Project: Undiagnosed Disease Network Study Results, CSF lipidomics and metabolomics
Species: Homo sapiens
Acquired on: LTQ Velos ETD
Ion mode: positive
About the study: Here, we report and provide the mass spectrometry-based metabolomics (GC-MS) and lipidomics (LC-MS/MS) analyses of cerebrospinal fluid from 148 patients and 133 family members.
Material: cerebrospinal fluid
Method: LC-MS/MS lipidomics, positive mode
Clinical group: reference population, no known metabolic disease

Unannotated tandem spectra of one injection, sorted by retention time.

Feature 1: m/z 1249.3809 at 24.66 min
150.930  0.022 / 163.061  0.040 / 207.070  0.038 /
209.203  0.022 / 221.086  0.029 / 223.065  0.103 /
225.042  0.027 / 237.080  1.000 / 238.080  0.161 /
281.053  0.034 / 311.098  0.046 / 650.288  0.022 /
1066.080  0.022 / 1082.751  0.022

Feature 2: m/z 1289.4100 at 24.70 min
652.491  0.429 / 936.937  0.388 / 962.604  0.392 /
969.556  0.348 / 1015.677  0.323 / 1073.892  0.292 /
1103.084  0.303 / 1130.406  0.342 / 1139.432  0.632 /
1173.862  0.435 / 1229.031  0.590 / 1245.035  0.303 /
1252.831  0.345 / 1271.146  1.000

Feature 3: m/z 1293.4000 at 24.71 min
697.373  0.350 / 712.636  0.740 / 1106.894  0.396 /
1111.935  0.354 / 1143.714  0.893 / 1159.374  0.301 /
1192.227  0.562 / 1208.801  0.889 / 1211.080  0.714 /
1223.749  0.286 / 1231.078  0.295 / 1240.884  0.312 /
1257.420  0.550 / 1275.242  1.000

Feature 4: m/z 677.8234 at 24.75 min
341.397  0.474 / 342.357  0.031 / 438.384  0.013 /
472.853  0.012 / 589.001  0.017 / 617.621  0.024 /
619.473  0.032 / 633.353  0.014 / 635.368  0.015 /
641.799  0.025 / 642.871  1.000 / 659.697  0.350 /
660.858  0.426 / 661.543  0.298

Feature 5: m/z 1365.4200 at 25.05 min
755.098  0.615 / 818.563  0.392 / 1057.391  0.376 /
1214.965  0.699 / 1238.303  0.275 / 1251.305  0.373 /
1279.185  0.270 / 1291.532  0.418 / 1297.105  0.956 /
1304.654  0.430 / 1307.091  0.896 / 1309.109  1.000 /
1318.927  0.669 / 1347.537  0.630

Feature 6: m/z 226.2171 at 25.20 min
100.138  0.920 / 122.147  0.034 / 123.132  0.249 /
126.130  0.039 / 127.150  0.043 / 140.161  0.068 /
141.131  0.437 / 150.155  0.198 / 155.203  0.050 /
166.125  1.000 / 168.218  0.189 / 169.154  0.093 /
208.254  0.233 / 209.173  0.136

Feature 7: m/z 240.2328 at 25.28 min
100.091  1.000 / 123.117  0.055 / 141.178  0.253 /
154.147  0.080 / 155.141  0.105 / 164.160  0.276 /
168.141  0.037 / 169.205  0.066 / 180.158  0.388 /
181.208  0.756 / 222.261  0.249 / 223.198  0.133

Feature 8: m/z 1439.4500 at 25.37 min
494.074  0.635 / 564.782  0.752 / 904.521  1.000 /
992.689  0.657 / 1155.345  0.347 / 1192.616  0.749 /
1230.657  0.405 / 1289.723  0.337 / 1354.948  0.436 /
1378.058  0.518 / 1379.498  0.675 / 1407.766  0.602 /
1421.207  0.462 / 1422.231  0.608

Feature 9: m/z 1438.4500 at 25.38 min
309.354  0.909 / 887.637  0.899 / 932.586  0.895 /
1186.073  1.000 / 1275.477  0.566 / 1373.309  0.831 /
1375.678  0.796 / 1376.373  0.701 / 1378.345  0.821 /
1380.255  0.521 / 1409.535  0.562 / 1419.297  0.880 /
1420.430  0.876 / 1421.763  0.753

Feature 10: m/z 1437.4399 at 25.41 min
806.561  0.648 / 1108.966  0.684 / 1352.259  0.856 /
1376.911  1.000 / 1377.895  0.587 / 1380.887  0.521 /
1382.073  0.562 / 1384.173  0.467 / 1388.719  0.602 /
1392.373  0.641 / 1400.886  0.541 / 1405.855  0.470 /
1408.264  0.975 / 1420.897  0.636

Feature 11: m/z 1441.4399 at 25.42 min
957.798  0.311 / 1066.766  0.352 / 1106.081  0.291 /
1185.526  0.253 / 1269.917  0.666 / 1310.700  0.220 /
1357.141  0.636 / 1371.789  0.353 / 1374.061  0.354 /
1381.365  0.225 / 1384.110  1.000 / 1423.035  0.595 /
1423.747  0.289 / 1425.213  0.537

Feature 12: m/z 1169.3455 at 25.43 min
762.686  0.162 / 806.850  0.143 / 840.196  0.152 /
853.546  0.149 / 1037.980  0.187 / 1085.353  0.328 /
1111.281  0.168 / 1113.929  0.322 / 1114.900  0.161 /
1134.811  0.166 / 1136.178  0.224 / 1140.244  0.221 /
1152.193  1.000 / 1153.134  0.468
